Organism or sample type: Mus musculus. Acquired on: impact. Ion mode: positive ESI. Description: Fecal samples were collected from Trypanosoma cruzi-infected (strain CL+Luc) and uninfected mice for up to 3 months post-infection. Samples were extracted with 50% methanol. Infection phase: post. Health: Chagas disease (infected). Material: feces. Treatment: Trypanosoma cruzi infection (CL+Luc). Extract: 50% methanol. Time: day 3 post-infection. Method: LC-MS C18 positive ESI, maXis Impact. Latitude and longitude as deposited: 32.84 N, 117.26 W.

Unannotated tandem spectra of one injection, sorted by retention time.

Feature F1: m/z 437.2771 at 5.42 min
mz,intensity
121.1079,8
125.1019,9
147.1204,10
161.1353,9
199.1516,8
204.1804,26
267.2103,45
276.1989,29
317.1843,21
321.2208,10
333.1825,9
335.1939,100
336.1986,8
339.2337,15
353.2018,71
355.2639,37
356.2638,9
407.1728,10
409.1837,15
427.2007,15
434.2868,8
435.1832,8

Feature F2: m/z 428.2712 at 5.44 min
mz,intensity
85.0351,11
105.0760,5
107.0922,8
119.0913,5
133.1069,8
145.1057,5
147.1227,9
159.1232,5
161.1372,4
185.1387,5
199.1523,10
213.1696,9
241.1973,5
245.1574,5
254.2066,5
261.1888,4
287.2249,5
337.2564,5
355.2658,100
356.2698,22
373.2800,9
411.2220,10

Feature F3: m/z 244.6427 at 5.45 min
mz,intensity
81.0767,23
91.0610,32
97.9747,29
105.0758,32
107.0924,38
119.0903,20
131.0918,19
144.0976,20
145.1065,29
147.1210,18
169.0746,18
170.0826,42
175.0324,20
176.0834,19
177.0894,18
193.0442,18
196.0992,22
203.0648,45
206.1181,40
215.1234,30
224.1303,100
233.1339,32

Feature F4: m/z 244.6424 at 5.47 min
mz,intensity
81.0778,42
91.0612,26
95.0914,24
105.0773,40
107.0915,48
119.0915,19
131.0909,21
133.9946,22
143.0895,20
145.1050,29
159.1210,18
169.0743,28
170.0825,57
176.0844,21
177.0890,27
183.0935,19
193.0417,19
196.0984,27
197.1099,25
203.0624,18
206.1190,24
224.1287,100

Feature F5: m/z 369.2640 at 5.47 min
mz,intensity
105.0776,6
107.0929,7
109.1070,9
119.0918,7
133.1066,13
145.1067,21
147.1233,12
157.1080,10
159.1224,21
161.1386,9
185.1388,13
199.1554,7
209.1362,7
213.1688,20
227.1839,13
239.1850,9
245.1591,13
254.2076,16
273.1850,8
355.2652,77
367.2527,7
369.2636,100

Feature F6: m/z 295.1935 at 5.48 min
mz,intensity
81.0751,8
105.0772,10
107.0931,17
123.0500,100
124.0527,7
134.0658,6
135.1230,8
137.0664,10
149.0653,9
159.1216,10
163.0755,7
170.0823,7
174.0956,17
177.0930,8
183.0956,7
196.0989,14
197.1080,9
203.1136,20
206.1174,12
215.1226,9
224.1279,35
233.1323,24

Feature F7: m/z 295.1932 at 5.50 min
mz,intensity
105.0769,10
107.0926,11
119.0893,7
123.0503,100
124.0539,7
137.0645,11
163.0784,6
169.0754,6
170.0836,12
174.0961,21
177.0921,7
191.0611,7
197.1076,6
203.1058,10
207.0545,6
215.1219,14
224.1297,46
225.1320,9
231.0961,7
232.1404,6
233.1332,27
242.1416,6

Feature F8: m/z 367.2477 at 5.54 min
mz,intensity
85.0364,4
91.0603,5
95.0932,5
105.0762,5
109.1061,6
119.0911,7
121.1095,5
133.1070,7
147.1234,5
151.1179,8
159.1211,5
175.1517,5
189.1657,5
365.2350,12
367.2460,100

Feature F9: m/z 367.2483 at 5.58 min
mz,intensity
105.0766,9
107.0932,6
129.0759,6
135.0859,5
177.0956,5
330.2733,5
332.2995,6
334.3127,10
365.2320,10
367.2492,100

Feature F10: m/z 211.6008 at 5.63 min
mz,intensity
84.9658,8
91.0625,7
95.0924,7
105.0773,8
122.0361,5
123.0862,13
131.0403,9
142.9872,6
148.0121,6
151.0812,100
171.0360,6
189.0476,8
195.0733,6
207.0580,7

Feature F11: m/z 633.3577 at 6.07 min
mz,intensity
85.0355,8
107.0927,5
122.0339,5
130.0919,10
131.0911,5
144.1078,8
227.1573,9
261.1437,11
274.1116,7
374.2239,24
375.2295,7
402.2179,14
411.2560,7
456.3110,5
515.2999,8
516.3074,5
536.2393,23
537.2414,6
548.3546,6
554.2568,5
563.3754,7
633.3585,100

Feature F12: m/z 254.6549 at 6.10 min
mz,intensity
81.0781,71
91.0619,52
93.0771,64
95.0918,71
105.0765,61
107.0925,88
109.1068,52
130.0532,66
133.1069,55
137.0602,48
144.0670,47
147.1229,46
170.0841,86
177.0907,52
184.0985,55
189.0484,57
197.1066,47
199.0693,46
203.0636,47
207.0586,62
217.0782,71
225.1367,100

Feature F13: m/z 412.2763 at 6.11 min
mz,intensity
95.0919,11
105.0755,7
109.1076,13
119.0919,13
121.1066,12
133.1063,7
135.1226,15
147.1220,12
149.1380,12
161.1370,16
163.1523,13
175.1528,11
181.1282,6
195.1417,9
215.1833,15
221.1578,11
247.1743,11
261.1904,9
275.2045,7
357.2814,100
358.2862,21
395.2264,9

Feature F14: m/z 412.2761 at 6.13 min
mz,intensity
95.0929,10
107.0928,9
109.1085,10
119.0917,10
121.1074,11
133.1087,10
135.1220,11
147.1225,16
149.1386,11
161.1379,15
163.1531,7
175.1531,13
195.1418,8
215.1834,19
221.1587,10
247.1736,15
261.1889,14
275.2041,10
339.2701,7
357.2820,100
358.2858,20
395.2271,12

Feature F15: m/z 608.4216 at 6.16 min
mz,intensity
195.1410,4
215.1830,4
221.1581,3
247.1736,4
275.2027,4
321.2595,3
357.2813,100
358.2846,27
359.2863,4
402.2660,6
410.2562,4
411.2660,4
429.2343,7
431.2489,13
447.2444,23
448.2482,8
449.2592,37
450.2607,9
451.2599,3
465.2527,7
467.2684,19
468.2697,4

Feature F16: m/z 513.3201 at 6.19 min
mz,intensity
104.1128,3
118.0924,2
124.0447,15
147.1200,2
184.0798,8
355.2625,2
357.2827,4
362.2381,4
413.2385,2
415.2827,5
429.2346,3
431.2487,7
442.2032,3
447.2435,7
448.2434,2
449.2581,16
460.2173,9
461.2221,2
467.2704,8
496.3117,2
511.3042,56
513.3203,100

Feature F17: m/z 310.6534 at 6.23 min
mz,intensity
81.0771,9
105.0768,9
107.0910,13
123.0514,12
131.0916,9
133.1066,18
145.1062,9
159.1209,12
186.0287,10
202.0228,17
204.0370,16
213.1680,9
220.0322,22
222.0499,20
230.0168,13
238.0425,45
240.0588,29
248.0279,32
266.0367,100
267.0417,11
284.0468,17
293.2173,9

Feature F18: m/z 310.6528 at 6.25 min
mz,intensity
81.0787,6
105.0761,8
119.0928,11
123.0495,9
131.0907,7
145.1071,13
147.1222,8
159.1230,10
184.0127,8
202.0211,16
204.0379,12
220.0328,27
222.0521,21
230.0177,13
238.0438,47
239.1843,10
240.0585,33
248.0272,55
249.0255,7
266.0385,100
267.0427,12
284.0495,17

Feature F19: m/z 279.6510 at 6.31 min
mz,intensity
81.0761,7
86.1044,10
95.0922,8
98.9920,9
104.1134,19
107.0929,7
112.9972,8
118.9257,8
125.0063,53
131.0055,6
136.9355,14
154.9464,15
162.9538,11
166.0682,12
172.9556,12
180.9619,21
181.0308,15
184.0782,100
190.9676,10
198.9729,20
216.9808,15
240.1036,25

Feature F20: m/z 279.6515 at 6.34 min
mz,intensity
86.1035,21
91.0615,9
93.0772,8
104.1135,26
112.9973,10
125.0057,62
131.0076,9
136.9360,18
139.0395,11
154.9470,16
162.9527,11
172.9575,18
180.9627,15
184.0784,100
185.0829,7
190.9673,11
198.9748,18
216.9843,28
217.9935,7
228.9867,8
240.1042,25
257.1103,7

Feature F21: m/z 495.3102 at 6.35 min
mz,intensity
69.0784,4
86.1041,4
95.0935,3
104.1135,9
131.0773,4
135.1258,3
159.1226,4
165.0967,15
184.0786,37
185.0804,5
327.1962,7
333.2441,5
337.2817,7
353.2004,4
411.2509,4
412.2650,3
457.2397,12
461.2987,11
473.2018,6
493.2712,3
493.3449,4
495.3104,100

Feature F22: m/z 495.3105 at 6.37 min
mz,intensity
86.1035,2
95.0931,3
121.1084,3
133.1095,2
165.0965,7
184.0778,22
191.1092,3
195.0071,3
327.1993,5
333.2436,5
337.2060,3
337.2754,3
353.2096,2
355.2159,2
367.2172,3
411.2495,9
412.2615,3
457.2338,4
461.2903,5
473.1888,4
477.3043,3
495.3099,100

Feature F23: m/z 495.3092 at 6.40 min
mz,intensity
104.1142,2
109.1106,1
165.0954,3
173.1365,1
179.0747,1
184.0778,5
191.1110,1
205.1246,1
327.1978,7
328.2003,2
337.2085,2
342.1813,1
355.1929,4
356.1914,2
367.2187,1
411.2534,11
412.2528,3
457.2328,2
473.2039,1
477.2996,1
493.3105,1
495.3107,100

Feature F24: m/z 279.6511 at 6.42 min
mz,intensity
86.1037,17
104.1135,46
112.9970,21
118.9264,8
125.0055,27
131.0075,21
136.9366,19
139.0373,7
149.0191,15
154.9468,19
162.9518,10
172.9569,17
180.9610,25
184.0781,100
185.0810,5
190.9682,16
198.9728,26
210.9718,12
216.9832,32
228.9828,16
240.1031,5
246.9932,5

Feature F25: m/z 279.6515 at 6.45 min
mz,intensity
81.0774,7
86.1033,18
95.0911,6
104.1134,52
112.9969,20
118.9272,6
125.0059,26
131.0072,24
136.9374,21
139.0372,7
149.0185,13
154.9474,17
162.9519,11
172.9577,21
180.9619,20
184.0780,100
190.9683,16
198.9722,21
210.9719,9
216.9835,27
228.9831,12
258.0442,6

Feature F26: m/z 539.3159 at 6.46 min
mz,intensity
81.0782,2
86.1032,7
104.1135,51
105.1155,3
146.9877,23
164.9988,2
184.0780,7
240.1029,3
337.2095,3
337.2766,15
338.2772,3
439.2256,2
473.2016,5
483.2496,100
484.2551,18
499.2132,2
502.2668,2
502.3288,7
503.3396,2
509.7816,2
537.3057,2
539.3130,3

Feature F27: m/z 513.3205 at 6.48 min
mz,intensity
104.1135,1
124.0465,1
126.0294,1
145.1111,1
159.1217,1
165.0954,1
184.0778,3
337.2073,1
369.2055,2
371.1916,1
449.2595,1
460.2161,1
467.2667,1
493.2918,4
494.2978,1
495.3378,1
496.3138,1
510.3036,1
511.3061,53
513.3204,100

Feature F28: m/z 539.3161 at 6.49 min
mz,intensity
86.1030,6
104.1135,37
109.1084,2
123.0508,3
123.1244,2
125.1022,2
133.1108,2
146.9877,19
184.0772,3
199.1522,2
337.2029,2
337.2755,13
338.2751,2
439.2302,2
473.1984,3
483.2511,100
484.2547,16
502.3275,5
503.3201,2
521.3142,2
537.3173,3
539.3161,3

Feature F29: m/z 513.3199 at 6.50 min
mz,intensity
124.0459,1
131.0768,1
146.9861,1
184.0787,2
313.2810,1
327.1938,1
329.1763,1
337.2826,1
338.2769,1
339.2881,1
369.2054,3
370.2099,1
431.2505,1
449.2611,2
459.2518,1
460.2096,1
493.2939,4
494.2933,1
497.3564,1
510.2925,1
511.3042,50
513.3209,100

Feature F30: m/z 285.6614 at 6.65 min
mz,intensity
86.1040,24
104.1125,53
112.9976,28
118.9284,12
125.0063,23
131.0090,23
136.9336,21
154.9475,23
162.9526,20
172.9590,39
180.9636,45
181.0309,13
184.0786,100
190.9703,14
198.9727,42
210.9698,16
216.9810,21
228.9824,19
240.0998,10

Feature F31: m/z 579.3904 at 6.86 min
mz,intensity
135.1224,8
141.0237,44
147.1220,10
149.1371,9
159.0341,11
161.1379,9
179.1847,7
187.1526,11
201.1680,8
203.1838,8
205.1632,8
215.1838,9
241.1990,22
255.2149,15
259.2080,11
273.2247,7
367.3387,100
368.3415,32
369.3504,6
385.3489,51
386.3526,17
577.3596,8

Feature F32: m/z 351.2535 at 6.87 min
mz,intensity
98.9819,100
107.0906,11
109.1064,8
116.9927,48
119.0918,10
123.0507,7
123.1227,8
133.1050,9
135.0021,15
135.1232,9
145.1068,15
147.1195,13
153.0163,8
172.9811,19
187.1529,12
190.9908,70
209.0016,56
233.0016,20
251.0100,14
255.2140,11
349.2380,21
351.2533,26

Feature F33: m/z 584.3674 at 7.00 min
mz,intensity
95.0956,3
123.1217,2
131.0768,9
132.0781,3
133.0932,3
141.0242,4
149.1364,4
163.1513,3
173.0986,2
255.2229,2
368.3434,4
369.3548,6
548.3560,27
548.8580,13
549.3652,6
582.3513,3
584.3657,100

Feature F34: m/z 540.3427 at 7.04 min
mz,intensity
131.0763,4
185.0806,3
475.2003,2
485.2685,4
504.3316,14
504.8340,13
505.3295,5
511.3420,3
540.3390,100

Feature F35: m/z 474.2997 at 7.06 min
mz,intensity
109.1067,4
121.1065,5
133.1080,5
139.0285,4
145.1066,4
147.1216,4
149.1060,5
152.0346,6
165.0960,35
201.1663,4
203.1118,9
205.1218,5
217.1276,4
230.1234,5
231.1453,5
438.2889,34
438.7908,18
439.2965,9
474.3005,100

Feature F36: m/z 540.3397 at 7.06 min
mz,intensity
131.0747,3
133.0924,2
242.2901,3
485.2690,2
504.3279,10
504.7879,2
504.8346,5
505.3368,2
511.3383,2
535.3134,2
540.3413,100

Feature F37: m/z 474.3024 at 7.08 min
mz,intensity
81.0787,4
95.0933,4
105.0795,4
121.1089,7
131.0776,8
135.1225,3
139.0308,8
149.1373,4
152.0383,4
161.1410,4
165.0976,18
166.1020,4
174.0968,5
194.1092,8
201.1015,12
205.1249,4
230.1227,5
259.1423,5
438.2911,30
438.7896,19
439.2953,11
474.3017,100

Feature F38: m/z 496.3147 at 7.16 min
mz,intensity
98.9909,7
116.0773,2
155.0158,13
184.0807,5
185.0875,2
205.1264,2
467.3043,4
493.3054,3
494.2907,2
494.3342,2
496.3144,100

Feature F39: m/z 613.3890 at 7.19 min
mz,intensity
131.0763,11
137.0678,3
177.0986,2
230.1218,6
441.3369,6
577.3809,18
577.8785,19
578.3752,7
611.3135,2
613.3856,100

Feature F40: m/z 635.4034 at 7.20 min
mz,intensity
131.0767,10
161.1376,3
165.0957,3
189.1175,3
306.2811,3
353.2017,5
597.3981,4
599.3891,20
599.8894,15
600.3950,10
632.4517,5
635.4005,100

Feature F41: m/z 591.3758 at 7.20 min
mz,intensity
89.0677,2
131.0767,12
133.0918,2
137.0663,4
161.1389,2
201.0995,3
230.1251,3
259.1377,3
327.1806,3
381.3636,2
497.3586,2
555.3633,24
555.8659,10
556.3629,7
589.3567,3
589.3969,4
591.3737,100

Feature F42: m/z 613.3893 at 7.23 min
mz,intensity
131.0770,8
137.0638,3
142.9479,2
259.1419,2
441.3372,3
577.3795,17
577.8810,12
578.3726,4
578.8671,2
610.3787,2
613.3893,100

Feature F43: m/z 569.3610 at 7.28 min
mz,intensity
103.0472,1
117.0974,2
118.1011,1
131.0771,2
142.9436,2
157.1087,1
165.0954,1
186.1323,1
255.1493,1
361.1907,1
419.2328,1
533.3511,8
533.8519,5
534.3566,2
540.3617,1
540.8563,1
569.3602,100

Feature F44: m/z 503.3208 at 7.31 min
mz,intensity
121.1092,3
130.0567,2
131.0766,8
174.0981,3
201.0993,4
203.1180,3
259.1451,2
467.3130,41
467.8161,28
468.3139,10
468.8119,3
500.3369,5
501.3549,12
503.3224,100

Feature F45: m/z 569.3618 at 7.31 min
mz,intensity
87.0536,1
117.0973,3
119.0758,1
142.9439,3
157.1286,2
361.1864,1
419.2282,1
477.2335,1
477.2747,2
533.3511,3
533.8524,3
535.3077,1
540.3579,2
540.8593,1
569.3613,100

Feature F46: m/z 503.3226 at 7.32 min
mz,intensity
79.0608,3
105.0766,3
117.0919,3
122.0324,6
201.1019,4
445.2738,3
461.2758,2
467.3126,53
467.8139,31
468.3124,10
500.3628,3
501.3644,4
503.3222,100

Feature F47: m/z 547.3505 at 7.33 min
mz,intensity
103.0472,1
104.1146,3
117.0991,2
146.9873,2
175.1363,1
184.0796,7
236.0786,2
255.1588,1
294.1167,2
317.1613,2
341.3125,1
375.2052,2
433.2458,1
487.2814,8
488.2891,3
511.3431,2
511.8347,1
518.3405,3
518.8378,1
545.3677,1
545.4067,1
547.3494,100

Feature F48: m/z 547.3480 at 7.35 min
mz,intensity
86.1017,1
103.0404,2
104.1143,4
117.0972,3
146.9888,2
175.1356,1
184.0775,12
236.0764,3
317.1598,1
341.3121,2
375.2041,2
433.2494,2
487.2796,8
488.2908,3
505.3397,1
511.3228,2
511.8456,2
518.3438,2
518.8501,2
519.3424,2
544.3309,1
547.3488,100

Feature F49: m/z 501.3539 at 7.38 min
mz,intensity
122.0353,3
130.0571,3
135.1232,3
141.0733,3
259.1400,3
467.3116,17
467.8126,11
498.3169,2
499.3400,8
499.3705,6
501.3572,100

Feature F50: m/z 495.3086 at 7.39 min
mz,intensity
131.0761,12
147.1230,6
155.0177,24
184.0769,16
493.2953,8
495.3105,100

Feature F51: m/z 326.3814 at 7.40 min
mz,intensity
81.0763,1
83.0925,1
91.0611,1
93.0783,1
95.0920,1
107.0913,1
109.1074,1
184.2116,2
185.2131,1
186.2261,21
187.2290,2
306.2827,1
326.3816,100

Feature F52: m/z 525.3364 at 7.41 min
mz,intensity
86.1031,6
104.1134,20
117.0973,2
125.0053,4
142.9423,2
184.0785,100
185.0798,5
186.0849,2
258.1155,3
331.1764,2
341.3077,9
389.2161,2
447.2564,2
447.2926,2
489.8179,2
496.3372,3
496.8398,2
506.3674,3
507.3555,2
525.3361,97

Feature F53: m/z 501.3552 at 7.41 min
mz,intensity
442.3318,3
467.3075,13
467.8146,5
499.3397,6
501.3567,100

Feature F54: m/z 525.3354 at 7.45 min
mz,intensity
86.1023,3
104.1135,20
125.0059,5
131.0771,2
142.9488,2
184.0784,100
185.0806,3
341.3066,9
496.3301,4
496.8259,3
506.3574,2
525.3354,69

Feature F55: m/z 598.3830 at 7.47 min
mz,intensity
103.0810,1
117.0979,3
131.0769,6
149.1342,2
161.1377,2
165.0983,2
175.1370,2
179.1493,2
189.1196,1
261.2234,2
279.2371,6
562.3693,14
562.8741,9
563.3692,3
569.8832,2
595.3970,2
598.3833,100

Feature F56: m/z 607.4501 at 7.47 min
mz,intensity
103.0811,3
117.0955,4
125.1029,4
131.0783,6
165.0965,100
166.0980,8
205.1274,2
265.1983,2
337.2375,30
338.2418,7
341.1253,3
429.3783,3
569.3685,3
605.3724,17
605.8694,11
607.4563,79

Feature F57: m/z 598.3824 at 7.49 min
mz,intensity
103.0455,1
117.0963,4
131.0752,4
142.9444,1
175.1357,3
189.1124,2
279.2378,2
331.2128,1
419.2259,1
562.3676,4
562.8718,2
563.3707,1
569.3922,2
569.8787,1
595.2927,2
598.3818,100

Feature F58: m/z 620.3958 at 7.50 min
mz,intensity
117.0965,3
123.1211,1
131.0751,2
289.1289,2
347.1673,2
353.2014,2
371.2133,3
389.2610,2
405.2101,1
463.2501,2
540.0078,2
584.3762,5
584.8857,3
591.3912,2
591.8962,1
617.3876,2
617.4419,1
620.3932,100

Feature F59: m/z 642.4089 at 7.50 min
mz,intensity
115.0824,4
117.0985,7
157.1114,2
165.0962,18
166.1008,2
175.1374,4
199.0296,3
217.0337,3
233.1816,2
341.1282,2
391.2003,3
429.3770,2
469.2959,2
469.3661,26
470.3671,5
507.2773,2
606.3599,2
606.3931,3
606.8677,2
606.9008,2
613.3855,3
642.4092,100

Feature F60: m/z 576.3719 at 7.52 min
mz,intensity
103.0456,3
117.0980,1
131.0782,2
175.1361,2
184.0816,2
233.1800,2
371.2440,1
375.2028,1
505.3323,1
540.3541,4
540.8600,3
547.3673,2
547.8691,2
549.3225,1
574.3456,2
576.3689,100

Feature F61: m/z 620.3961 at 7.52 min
mz,intensity
117.0978,4
131.0771,3
165.0978,7
175.1373,2
347.1701,2
353.2029,2
405.2155,2
463.2620,1
521.2966,1
584.3874,5
584.8889,3
591.3875,2
603.4112,1
617.4031,1
617.4564,1
620.3954,100

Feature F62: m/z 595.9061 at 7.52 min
mz,intensity
87.0517,67
103.0460,100
117.0960,94
131.0763,62
175.1379,94
215.1405,34
233.1788,48
313.2034,33
361.1880,53
389.2567,48
419.2232,56
477.2691,53
535.3163,35
536.3154,36
562.3743,66
562.8727,62
569.3716,34
569.4147,38
569.8900,60
592.4025,41
593.3409,33
593.3925,53

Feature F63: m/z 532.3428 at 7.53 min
mz,intensity
131.0751,9
174.0973,3
195.0079,3
447.2910,4
496.3333,54
496.8311,32
497.3409,6
529.3423,3
532.3416,100
